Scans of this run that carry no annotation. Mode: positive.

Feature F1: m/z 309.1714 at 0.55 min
[129.0252, 17]
[151.0402, 9]
[173.0535, 12]
[181.0496, 84]
[182.0533, 8]
[203.0318, 6]
[220.0363, 10]
[225.0756, 100]
[226.0781, 10]
[231.0654, 41]
[232.0697, 7]
[242.0571, 11]
[260.0689, 28]
[262.0647, 5]
[274.0495, 8]
[275.0576, 15]
[275.0913, 90]
[276.0964, 15]

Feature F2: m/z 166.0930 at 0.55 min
[77.0348, 2]
[91.0541, 12]
[93.0627, 2]
[102.0452, 6]
[103.0528, 100]
[104.0567, 19]
[107.0479, 4]
[107.0699, 2]
[117.0562, 2]
[118.0648, 4]
[119.0740, 4]
[120.0796, 85]
[121.0825, 12]
[123.0661, 2]
[128.0604, 2]
[134.0565, 3]
[146.0956, 2]
[164.0974, 3]

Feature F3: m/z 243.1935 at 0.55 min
[84.0790, 12]
[102.0901, 58]
[120.0797, 12]
[123.0397, 12]
[123.1143, 13]
[128.1050, 16]
[141.1074, 10]
[145.0459, 10]
[156.1361, 30]
[169.0838, 10]
[170.0596, 44]
[180.0667, 10]
[197.0718, 99]
[198.0732, 29]
[202.1083, 14]
[215.0829, 100]
[216.0840, 27]
[216.1200, 10]

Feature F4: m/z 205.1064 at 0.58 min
[115.0536, 32]
[116.0589, 10]
[117.0615, 13]
[118.0644, 100]
[119.0672, 11]
[130.0647, 19]
[132.0830, 18]
[142.0638, 25]
[143.0727, 48]
[144.0780, 42]
[145.0793, 8]
[146.0605, 76]
[147.0639, 11]
[159.0930, 17]
[160.0379, 9]
[170.0615, 21]
[178.0480, 25]
[188.0719, 17]

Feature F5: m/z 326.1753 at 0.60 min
[107.0475, 23]
[122.0659, 3]
[136.0618, 5]
[148.0623, 40]
[148.1149, 4]
[162.0776, 3]
[175.0934, 4]
[202.1093, 15]
[204.1221, 9]
[207.1166, 5]
[220.1200, 100]
[221.1172, 7]
[222.1348, 7]
[265.0714, 4]
[268.1065, 4]
[275.0947, 4]
[306.1991, 3]
[326.1706, 7]

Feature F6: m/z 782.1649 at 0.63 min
[144.0405, 2]
[144.0791, 100]
[145.0828, 13]
[161.1046, 8]
[162.1063, 1]
[621.9681, 1]
[622.0291, 18]
[623.0319, 4]

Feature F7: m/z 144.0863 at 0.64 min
[89.0393, 7]
[90.0458, 7]
[91.0537, 36]
[103.0503, 5]
[104.0533, 7]
[113.0313, 3]
[115.0545, 100]
[116.0588, 23]
[117.0568, 88]
[118.0625, 11]
[126.0469, 10]
[127.0339, 3]
[127.0532, 15]
[128.0475, 11]
[129.0554, 3]
[132.0531, 3]
[134.0622, 6]
[142.0633, 27]

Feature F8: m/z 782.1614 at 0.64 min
[143.0732, 1]
[144.0806, 100]
[145.0839, 11]
[161.1076, 8]
[162.1124, 2]
[622.0291, 19]
[623.0331, 4]

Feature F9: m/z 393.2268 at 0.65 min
[152.0709, 9]
[153.0187, 34]
[153.0525, 9]
[165.0584, 22]
[179.0365, 11]
[191.0725, 9]
[223.0608, 100]
[224.0682, 23]
[247.0589, 13]
[255.0721, 14]
[257.0634, 9]
[287.0585, 14]
[303.0545, 11]
[309.1627, 11]
[329.1778, 12]
[333.1377, 10]
[335.0261, 10]
[347.2017, 11]

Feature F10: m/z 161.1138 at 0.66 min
[91.0531, 9]
[103.0531, 6]
[104.0530, 1]
[115.0529, 36]
[116.0587, 9]
[117.0657, 29]
[118.0680, 6]
[127.0532, 4]
[128.0516, 6]
[129.0554, 4]
[141.0529, 1]
[142.0634, 5]
[143.0722, 59]
[144.0799, 100]
[145.0818, 18]
[146.0644, 2]
[155.0568, 9]
[156.0631, 2]

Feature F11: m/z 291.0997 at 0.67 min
[107.0476, 7]
[123.0422, 47]
[131.0838, 6]
[139.0070, 7]
[139.0390, 100]
[140.0410, 10]
[143.0477, 7]
[144.0797, 6]
[147.0432, 37]
[149.9866, 7]
[161.0596, 17]
[163.0350, 10]
[169.0476, 6]
[179.0709, 12]
[189.0583, 18]
[202.1069, 9]
[207.0755, 8]
[244.0802, 6]

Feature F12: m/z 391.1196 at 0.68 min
[127.0402, 10]
[139.0414, 27]
[144.0823, 6]
[149.0232, 6]
[151.0401, 8]
[153.0174, 20]
[165.0534, 9]
[177.0544, 6]
[179.0318, 14]
[179.0705, 7]
[201.0574, 5]
[205.0479, 7]
[221.0819, 5]
[223.0606, 100]
[224.0648, 6]
[229.0489, 8]
[247.0638, 11]
[287.0592, 11]

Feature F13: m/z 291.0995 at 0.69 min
[105.0318, 5]
[111.0416, 8]
[119.0530, 3]
[123.0444, 54]
[124.0469, 9]
[127.0357, 5]
[138.0529, 4]
[139.0390, 100]
[140.0440, 15]
[143.0557, 5]
[147.0417, 24]
[151.0405, 5]
[153.0097, 4]
[161.0580, 18]
[179.0712, 6]
[207.0689, 13]
[238.0286, 4]
[286.9378, 3]

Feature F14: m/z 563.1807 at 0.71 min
[107.0487, 26]
[119.0474, 24]
[123.0451, 25]
[139.0384, 44]
[147.0438, 100]
[151.0376, 22]
[167.0346, 17]
[171.0480, 20]
[227.0673, 23]
[231.0656, 59]
[243.0637, 20]
[255.0675, 38]
[273.0760, 64]
[275.0556, 30]
[285.0826, 16]
[287.0551, 49]
[291.0909, 20]
[409.0966, 16]

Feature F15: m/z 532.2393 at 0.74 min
[219.0808, 3]
[225.0817, 3]
[231.0644, 4]
[260.0628, 4]
[260.1181, 3]
[265.0867, 15]
[275.0935, 19]
[293.0807, 8]
[297.1130, 7]
[325.1101, 11]
[342.1100, 4]
[357.1407, 5]
[358.1284, 4]
[383.1111, 3]
[458.1237, 3]
[473.1466, 100]
[474.1489, 20]
[475.1541, 5]

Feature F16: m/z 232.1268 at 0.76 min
[118.0670, 12]
[129.0677, 5]
[130.0656, 25]
[131.0681, 4]
[142.0690, 5]
[143.0732, 82]
[144.0804, 19]
[146.0602, 11]
[154.0651, 17]
[155.0689, 4]
[156.0793, 24]
[157.0859, 15]
[158.0953, 100]
[159.0979, 9]
[167.0731, 7]
[168.0800, 40]
[169.0833, 10]
[196.0751, 7]

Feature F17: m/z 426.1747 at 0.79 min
[120.0797, 27]
[123.1150, 20]
[226.0838, 17]
[231.0691, 22]
[242.0836, 27]
[243.0818, 20]
[251.1030, 20]
[254.0812, 48]
[260.0949, 48]
[267.0939, 23]
[272.0831, 50]
[273.1046, 46]
[284.0948, 35]
[285.0984, 53]
[286.0913, 23]
[302.0952, 23]
[390.1299, 19]
[408.1442, 100]

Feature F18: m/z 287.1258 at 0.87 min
[110.0721, 7]
[145.0737, 11]
[146.0957, 8]
[158.0788, 6]
[171.0745, 7]
[171.0962, 6]
[172.0876, 100]
[173.1062, 51]
[174.1099, 14]
[198.0654, 45]
[198.1015, 18]
[200.0847, 10]
[216.0770, 56]
[216.1143, 10]
[243.0882, 88]
[244.1097, 18]
[245.1111, 7]
[269.1190, 6]

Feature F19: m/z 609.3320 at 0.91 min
[220.1205, 100]
[355.8481, 90]

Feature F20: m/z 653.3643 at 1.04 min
[130.0496, 32]
[622.0203, 100]

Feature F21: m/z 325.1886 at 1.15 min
[108.0850, 6]
[120.0496, 5]
[122.0906, 5]
[126.0686, 8]
[126.0904, 26]
[133.0642, 7]
[136.0747, 100]
[137.0579, 11]
[142.0808, 6]
[145.0433, 7]
[164.0706, 23]
[178.1228, 8]
[182.0838, 13]
[183.0665, 7]
[183.0795, 7]
[196.0983, 7]
[205.0129, 7]
[285.1539, 7]

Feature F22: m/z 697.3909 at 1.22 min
[140.9630, 75]
[149.0563, 93]
[171.1100, 75]
[231.0448, 100]
[382.2115, 84]
[520.0741, 74]
[602.0289, 92]
[622.0233, 73]

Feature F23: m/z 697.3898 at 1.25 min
[622.0378, 100]

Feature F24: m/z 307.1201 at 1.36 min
[115.0551, 3]
[118.0662, 2]
[124.0728, 2]
[142.0681, 2]
[146.0576, 3]
[167.0591, 5]
[170.0572, 2]
[188.0727, 2]
[223.0294, 2]
[233.1059, 3]
[236.8793, 3]
[246.0894, 2]
[247.9830, 2]
[248.0964, 3]
[261.1028, 100]
[262.0749, 2]
[262.1081, 22]
[263.1127, 5]

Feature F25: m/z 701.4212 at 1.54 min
[160.9996, 25]
[167.0784, 32]
[181.0434, 31]
[394.9611, 30]
[413.1265, 25]
[602.0385, 65]
[603.0239, 29]
[622.0427, 41]
[644.0201, 100]
[645.0171, 37]
[699.2763, 26]
[699.3671, 39]
[699.4124, 29]

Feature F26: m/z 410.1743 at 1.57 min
[254.0777, 13]
[259.0840, 9]
[267.0942, 12]
[272.0883, 49]
[273.0931, 25]
[274.1094, 14]
[284.0966, 12]
[285.1001, 100]
[286.1036, 14]
[321.2145, 10]
[339.2217, 22]
[340.2219, 10]
[373.8263, 8]
[374.1396, 27]
[375.1428, 11]
[392.1507, 92]
[393.1570, 24]
[408.2091, 8]

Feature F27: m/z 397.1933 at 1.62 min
[115.9579, 7]
[118.0649, 25]
[131.0750, 6]
[131.9725, 5]
[133.9678, 7]
[142.0037, 3]
[144.0864, 5]
[146.0972, 7]
[162.0904, 5]
[164.0444, 3]
[164.0704, 22]
[182.0432, 3]
[190.0858, 100]
[191.0906, 10]
[243.9424, 3]
[266.1051, 4]
[351.1698, 75]
[352.1747, 22]

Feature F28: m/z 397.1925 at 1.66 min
[91.0537, 2]
[115.9574, 2]
[117.0685, 4]
[118.0638, 18]
[119.0697, 2]
[130.0636, 3]
[131.0717, 4]
[133.9680, 4]
[144.0800, 6]
[146.0934, 5]
[162.0928, 5]
[164.0691, 22]
[165.0723, 2]
[190.0857, 100]
[191.0902, 11]
[351.1712, 79]
[352.1735, 15]
[353.1743, 3]

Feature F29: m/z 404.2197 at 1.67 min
[178.0281, 23]
[184.1148, 21]
[193.0708, 100]
[225.0652, 27]
[233.0610, 24]
[251.0828, 33]
[254.1438, 21]
[261.0994, 34]
[287.1432, 22]
[303.1900, 21]
[335.1057, 29]
[337.2069, 42]
[338.1257, 52]
[339.2158, 24]
[359.2495, 29]
[363.0957, 29]
[381.8369, 31]
[401.6904, 30]

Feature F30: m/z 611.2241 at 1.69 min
[123.0364, 4]
[150.0794, 5]
[153.0140, 10]
[171.0303, 6]
[177.0545, 18]
[179.0382, 6]
[195.0263, 8]
[281.0606, 5]
[303.0857, 100]
[303.1493, 5]
[304.0937, 14]
[398.1465, 5]

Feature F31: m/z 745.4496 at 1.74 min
[99.0311, 47]
[181.0500, 48]
[186.0838, 47]
[469.1218, 51]
[591.1126, 46]
[705.9728, 100]

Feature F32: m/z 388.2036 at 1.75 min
[112.0860, 9]
[117.0705, 5]
[121.0611, 7]
[133.0641, 46]
[134.0668, 6]
[137.0636, 6]
[163.0762, 5]
[173.0590, 8]
[179.0782, 5]
[190.0903, 5]
[191.0700, 100]
[192.0766, 8]
[216.0668, 5]
[233.0932, 4]
[311.1266, 7]
[353.1530, 12]
[354.1531, 4]
[371.1596, 9]

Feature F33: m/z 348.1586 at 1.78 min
[107.0479, 22]
[119.0300, 4]
[136.0611, 100]
[137.0659, 7]
[154.0454, 4]
[197.1057, 4]
[240.0861, 4]
[242.1060, 32]
[243.0559, 3]
[243.0910, 7]
[245.0928, 4]
[288.0443, 3]

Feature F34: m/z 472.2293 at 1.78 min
[110.0696, 7]
[133.0637, 4]
[178.0954, 33]
[179.1005, 10]
[184.1082, 11]
[196.1086, 100]
[197.1124, 11]
[205.0423, 3]
[271.1063, 4]
[281.1307, 3]
[293.1522, 4]
[331.1822, 3]
[335.0677, 3]
[361.2850, 3]

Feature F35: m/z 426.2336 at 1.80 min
[145.1014, 63]
[180.1017, 65]
[251.0909, 83]
[271.0631, 73]
[303.0789, 100]
[332.1226, 70]
[332.2225, 63]
[337.1816, 64]
[349.1870, 78]
[357.2262, 64]
[424.1966, 88]

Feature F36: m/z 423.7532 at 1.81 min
[123.0941, 41]
[151.0481, 38]
[184.1337, 42]
[218.1046, 39]
[251.0799, 100]
[255.0705, 39]
[261.1247, 44]
[277.0991, 57]
[282.1266, 59]
[303.1429, 41]
[331.1657, 75]
[331.2095, 100]
[347.1659, 39]
[349.1839, 76]
[351.1936, 45]
[365.1572, 52]
[393.2094, 46]
[405.1416, 55]

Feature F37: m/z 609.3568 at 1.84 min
[123.0431, 6]
[136.0741, 6]
[152.0829, 5]
[165.0493, 7]
[207.1500, 10]
[222.1107, 100]
[223.1119, 5]
[224.1137, 6]
[251.0561, 5]
[293.1858, 24]
[294.1863, 6]
[371.1974, 6]
[372.1968, 8]
[427.2772, 7]
[446.1257, 9]

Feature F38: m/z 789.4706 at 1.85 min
[222.1121, 53]
[228.1360, 47]
[301.1561, 48]
[331.0824, 61]
[347.0893, 44]
[602.0209, 63]
[620.0813, 45]
[622.0188, 80]
[727.9336, 48]
[729.9465, 88]
[786.4179, 100]
[787.4237, 48]

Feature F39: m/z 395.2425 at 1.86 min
[84.0432, 5]
[115.0553, 4]
[120.0798, 7]
[126.0915, 15]
[150.0897, 5]
[168.1064, 5]
[184.1367, 5]
[188.1051, 4]
[190.0854, 4]
[213.1164, 5]
[215.0583, 4]
[254.1167, 7]
[259.0831, 5]
[272.1307, 100]
[273.1336, 10]
[303.1466, 6]
[313.2106, 5]
[334.1558, 5]

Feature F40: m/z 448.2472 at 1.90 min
[116.0745, 59]
[130.0622, 81]
[133.0680, 67]
[137.0567, 62]
[159.0888, 57]
[204.1024, 48]
[237.9950, 47]
[251.0854, 72]
[256.1154, 49]
[273.0445, 48]
[305.1581, 88]
[323.1366, 48]
[331.1601, 57]
[349.1880, 69]
[375.1993, 100]
[430.2238, 54]
[437.2318, 54]
[446.3231, 63]

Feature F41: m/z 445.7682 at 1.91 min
[120.0801, 50]
[123.0448, 45]
[133.0609, 48]
[168.1011, 53]
[180.1003, 66]
[199.0934, 41]
[203.0827, 41]
[273.0717, 41]
[277.0967, 51]
[278.1483, 42]
[283.1197, 46]
[301.1572, 100]
[305.1615, 41]
[375.1960, 64]
[419.2275, 61]
[430.2382, 56]
[435.2156, 44]
[444.2410, 54]

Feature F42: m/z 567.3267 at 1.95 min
[86.0972, 25]
[133.0877, 63]
[149.0226, 24]
[161.1265, 25]
[177.1097, 28]
[207.0612, 25]
[217.1047, 28]
[233.0644, 27]
[261.1398, 44]
[286.0743, 35]
[305.1483, 36]
[349.1857, 41]
[352.1971, 26]
[358.2301, 26]
[459.2202, 25]
[526.7449, 28]
[564.7436, 27]
[564.7945, 100]

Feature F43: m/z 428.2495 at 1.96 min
[107.0518, 60]
[118.0697, 72]
[133.0815, 57]
[181.0704, 100]
[183.0730, 60]
[189.0531, 57]
[191.0711, 68]
[227.0355, 55]
[235.1216, 55]
[251.0784, 86]
[274.0670, 57]
[279.1048, 58]
[323.0877, 64]
[410.2334, 58]

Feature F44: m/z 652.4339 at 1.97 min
[121.0653, 6]
[161.1300, 14]
[196.1359, 7]
[255.2110, 41]
[256.2124, 11]
[273.2249, 9]
[435.2711, 17]
[545.3476, 22]
[546.3510, 10]
[563.3516, 7]
[574.3735, 29]
[575.3577, 6]
[575.3903, 9]
[592.3853, 100]
[593.3837, 43]
[594.3749, 7]
[634.3942, 14]
[635.3896, 14]

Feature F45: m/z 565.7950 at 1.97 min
[89.0593, 23]
[111.0443, 44]
[133.0849, 57]
[147.0791, 27]
[163.0835, 24]
[177.1027, 19]
[217.1100, 35]
[251.0725, 36]
[261.1334, 40]
[305.1601, 26]
[393.2117, 64]
[435.2672, 19]
[437.2326, 28]
[438.2329, 20]
[481.2693, 27]
[527.2535, 25]
[535.7582, 34]
[564.2887, 100]

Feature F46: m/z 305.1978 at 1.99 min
[96.0769, 4]
[108.0822, 11]
[120.0784, 12]
[121.0878, 14]
[122.0594, 3]
[122.0918, 5]
[124.0704, 9]
[138.0891, 17]
[162.0890, 10]
[166.0871, 11]
[168.1061, 4]
[180.1019, 100]
[181.1017, 12]
[200.1385, 6]
[232.1376, 5]
[244.1135, 8]
[245.1151, 3]
[245.1645, 12]

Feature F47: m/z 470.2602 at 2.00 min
[111.0423, 54]
[115.0844, 55]
[149.0573, 75]
[175.0884, 87]
[181.0435, 64]
[182.0784, 58]
[194.0750, 80]
[197.0535, 54]
[215.0777, 71]
[247.0872, 60]
[320.0598, 56]
[323.1230, 63]
[391.1760, 55]
[393.2179, 76]
[419.2175, 100]
[435.2122, 55]
[463.2530, 77]
[467.2265, 82]

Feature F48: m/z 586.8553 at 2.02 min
[89.0542, 17]
[133.0877, 41]
[173.0776, 24]
[177.1124, 23]
[210.1017, 17]
[217.1012, 47]
[251.0725, 22]
[261.1343, 37]
[269.1256, 18]
[277.0875, 23]
[305.1561, 18]
[345.1736, 24]
[349.1859, 43]
[393.2094, 41]
[437.2362, 46]
[481.2583, 26]
[525.2828, 26]
[558.0192, 100]

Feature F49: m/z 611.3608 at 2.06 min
[124.0747, 10]
[133.0874, 9]
[217.1040, 6]
[261.1320, 5]
[343.1636, 8]
[344.1726, 5]
[345.1811, 100]
[346.1844, 18]
[349.1782, 8]
[393.2120, 6]
[470.2649, 75]
[471.2687, 26]
[472.2751, 6]
[486.2596, 66]
[487.2669, 17]
[488.2749, 6]
[608.3071, 7]
[609.3199, 6]

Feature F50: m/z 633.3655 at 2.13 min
[133.0867, 100]
[177.1108, 32]
[217.1041, 35]
[261.1277, 64]
[262.1291, 27]
[277.0970, 32]
[305.1543, 61]
[343.1684, 78]
[344.1740, 80]
[349.1817, 51]
[393.2049, 56]
[437.2345, 48]
[481.2639, 84]
[482.2673, 27]
[525.2782, 27]
[630.3242, 46]
[630.8288, 99]
[631.3288, 41]

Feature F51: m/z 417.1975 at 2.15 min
[107.0483, 54]
[108.0521, 2]
[130.0642, 25]
[131.0676, 3]
[144.0799, 3]
[146.0593, 13]
[170.0594, 2]
[188.0705, 100]
[189.0745, 10]
[200.0728, 4]
[205.0988, 3]
[206.0965, 2]
[234.0913, 17]
[235.0956, 4]
[236.1063, 4]
[248.1078, 3]
[294.1127, 39]
[295.1163, 7]

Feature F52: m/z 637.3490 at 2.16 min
[271.1424, 2]
[343.1646, 35]
[344.1732, 100]
[345.1762, 23]
[346.1805, 3]
[468.2479, 1]
[469.2559, 15]
[470.2608, 5]
[510.2283, 1]
[512.2392, 14]
[513.2443, 3]
[602.0251, 1]

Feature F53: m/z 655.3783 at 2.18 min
[113.0616, 25]
[133.0874, 33]
[137.0616, 43]
[177.1129, 24]
[261.1295, 30]
[262.1348, 19]
[305.1588, 73]
[349.1925, 21]
[393.2113, 62]
[437.2340, 60]
[438.2422, 21]
[481.2609, 48]
[503.2582, 20]
[525.2930, 50]
[652.3063, 30]
[652.3463, 39]
[652.8496, 100]
[653.3439, 38]

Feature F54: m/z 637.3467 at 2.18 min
[81.0344, 8]
[100.0755, 4]
[187.1033, 4]
[244.1302, 5]
[283.1808, 4]
[284.1183, 4]
[291.1730, 4]
[303.1334, 7]
[343.1613, 33]
[344.1749, 100]
[345.1761, 14]
[413.2408, 4]
[445.1221, 4]
[469.2536, 16]
[470.2586, 7]
[511.2184, 4]
[512.2394, 13]
[602.0252, 8]

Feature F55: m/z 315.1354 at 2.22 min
[103.0565, 8]
[105.0690, 29]
[107.0493, 48]
[121.0634, 8]
[123.0428, 68]
[124.0478, 8]
[133.0634, 100]
[134.0671, 13]
[145.0633, 49]
[149.0582, 25]
[161.0605, 26]
[165.0540, 11]
[177.0547, 8]
[203.0731, 8]
[251.1085, 8]
[261.0920, 10]
[264.0742, 7]
[279.1025, 15]

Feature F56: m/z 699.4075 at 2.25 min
[89.0578, 17]
[133.0873, 86]
[134.0872, 23]
[137.0614, 20]
[155.0688, 17]
[177.1177, 20]
[261.1286, 23]
[305.1635, 63]
[349.1816, 33]
[371.0761, 20]
[383.1450, 20]
[393.2090, 42]
[437.2342, 43]
[481.2629, 41]
[525.2884, 61]
[696.3671, 100]
[696.8743, 50]
[697.3724, 45]

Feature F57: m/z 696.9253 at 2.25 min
[89.0584, 29]
[133.0853, 56]
[163.0367, 26]
[177.1142, 30]
[217.1036, 34]
[225.1017, 26]
[239.1480, 27]
[261.1337, 35]
[305.1560, 51]
[337.0980, 27]
[349.1859, 61]
[393.2097, 38]
[437.2371, 81]
[481.2651, 72]
[525.2835, 100]
[526.2956, 25]
[569.3171, 35]
[653.3397, 35]

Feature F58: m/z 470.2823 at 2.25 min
[107.0467, 2]
[126.0913, 7]
[152.0695, 3]
[166.0864, 16]
[167.0853, 3]
[178.0875, 6]
[180.1012, 10]
[181.1031, 2]
[213.1426, 2]
[271.1442, 3]
[272.1529, 3]
[285.1610, 9]
[303.1726, 2]
[327.1762, 3]
[344.1676, 8]
[345.1815, 100]
[346.1450, 3]
[346.1841, 19]

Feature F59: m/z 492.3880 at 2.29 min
[100.0750, 1]
[128.0704, 19]
[129.0748, 2]
[140.1064, 2]
[147.1165, 1]
[156.1015, 2]
[161.1309, 2]
[281.2236, 2]
[299.2366, 3]
[474.3576, 100]
[475.3613, 31]
[476.3637, 5]

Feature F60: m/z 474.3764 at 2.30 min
[128.0692, 100]
[130.0918, 16]
[161.1284, 11]
[181.0777, 11]
[257.1272, 11]
[281.2319, 10]
[286.1631, 13]
[299.2390, 22]
[345.1883, 26]
[346.1828, 45]
[347.1876, 22]
[348.1964, 10]
[365.1522, 11]
[393.2050, 10]
[437.2342, 12]
[456.3435, 25]
[471.2696, 22]
[472.2744, 22]

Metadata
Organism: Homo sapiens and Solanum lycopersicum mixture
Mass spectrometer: maXis
Study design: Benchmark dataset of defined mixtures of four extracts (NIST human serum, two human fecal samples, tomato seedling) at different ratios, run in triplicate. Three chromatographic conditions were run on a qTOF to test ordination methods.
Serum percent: 0
Extract: 70/30 methanol/water, SPE Oasis HLB
Material: mixture of human serum (NIST SRM 1950), human fecal extracts and tomato seedling extract
Study: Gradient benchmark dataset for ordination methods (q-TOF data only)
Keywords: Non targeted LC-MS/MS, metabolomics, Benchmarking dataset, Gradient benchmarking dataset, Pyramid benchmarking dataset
